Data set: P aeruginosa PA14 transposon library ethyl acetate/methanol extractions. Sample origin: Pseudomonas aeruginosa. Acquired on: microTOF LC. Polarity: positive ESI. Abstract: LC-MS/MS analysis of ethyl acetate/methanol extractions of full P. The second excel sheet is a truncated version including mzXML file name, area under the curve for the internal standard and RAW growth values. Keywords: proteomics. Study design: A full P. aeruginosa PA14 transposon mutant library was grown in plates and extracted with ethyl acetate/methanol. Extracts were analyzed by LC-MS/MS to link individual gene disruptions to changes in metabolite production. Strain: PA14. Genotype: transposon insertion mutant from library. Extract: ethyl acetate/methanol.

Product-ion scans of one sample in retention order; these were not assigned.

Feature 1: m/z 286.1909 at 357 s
175.0638 100
186.0597 98
188.0681 61
147.0724 36
202.0815 30
174.0506 20
184.0872 20
284.1937 17
164.0642 16
115.0498 16

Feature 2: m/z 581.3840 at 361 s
435.3076 100
357.1955 59
436.3120 47
239.1608 34
412.2429 25
265.1850 24
411.2341 23
358.1956 22
385.2070 22
100.1117 20

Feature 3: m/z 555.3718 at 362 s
537.3513 100
538.3455 33
286.1855 21
327.1143 21
340.3247 16
437.2247 14
342.1190 13
412.2528 13
244.1655 13
358.1835 13

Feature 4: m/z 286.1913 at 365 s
186.0579 100
175.0637 79
188.0740 23
174.0592 22
146.0623 20
159.0712 14
202.0869 14
216.0954 8
147.0660 8
245.1684 8

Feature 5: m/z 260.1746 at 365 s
175.0622 100
258.1502 23
172.0705 21
204.1047 21
117.1306 20
247.1083 18
146.0543 15
120.0876 14
189.1200 13
248.9051 12

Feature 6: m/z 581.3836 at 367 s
435.3097 100
239.1639 79
385.2201 73
563.3455 28
436.3166 25
187.0575 20
313.1088 19
254.1525 14
342.0964 14
359.9963 13

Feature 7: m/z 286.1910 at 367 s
175.0643 100
186.0572 84
188.0719 44
147.0768 31
202.0930 29
187.0639 26
176.0665 23
189.0798 17
182.0613 12
200.0661 12

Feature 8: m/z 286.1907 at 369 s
186.0586 100
175.0654 61
133.0557 15
176.0715 15
147.0653 14
174.0520 14
200.0753 11
284.3239 11
188.0757 10
189.0771 8

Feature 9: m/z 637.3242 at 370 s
393.0875 100
581.2454 85
337.0296 35
525.1774 29
582.2458 28
239.0488 20
469.1141 14
394.1026 12
411.0930 10
338.0333 10

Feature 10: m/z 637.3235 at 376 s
581.2420 100
393.0890 79
337.0252 61
582.2510 41
525.1809 29
147.1189 18
583.2511 13
526.1916 12
469.1082 11
394.0990 9

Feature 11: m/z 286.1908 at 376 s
186.0583 100
175.0661 42
188.0730 34
174.0580 18
214.0859 13
201.0839 13
202.0885 13
189.0760 12
146.0658 12
231.1048 12

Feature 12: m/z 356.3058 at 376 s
159.0739 100
172.0780 62
158.0946 47
353.1709 44
161.9162 43
247.8305 43
179.0888 39
354.2737 39
186.0905 38
173.0722 19
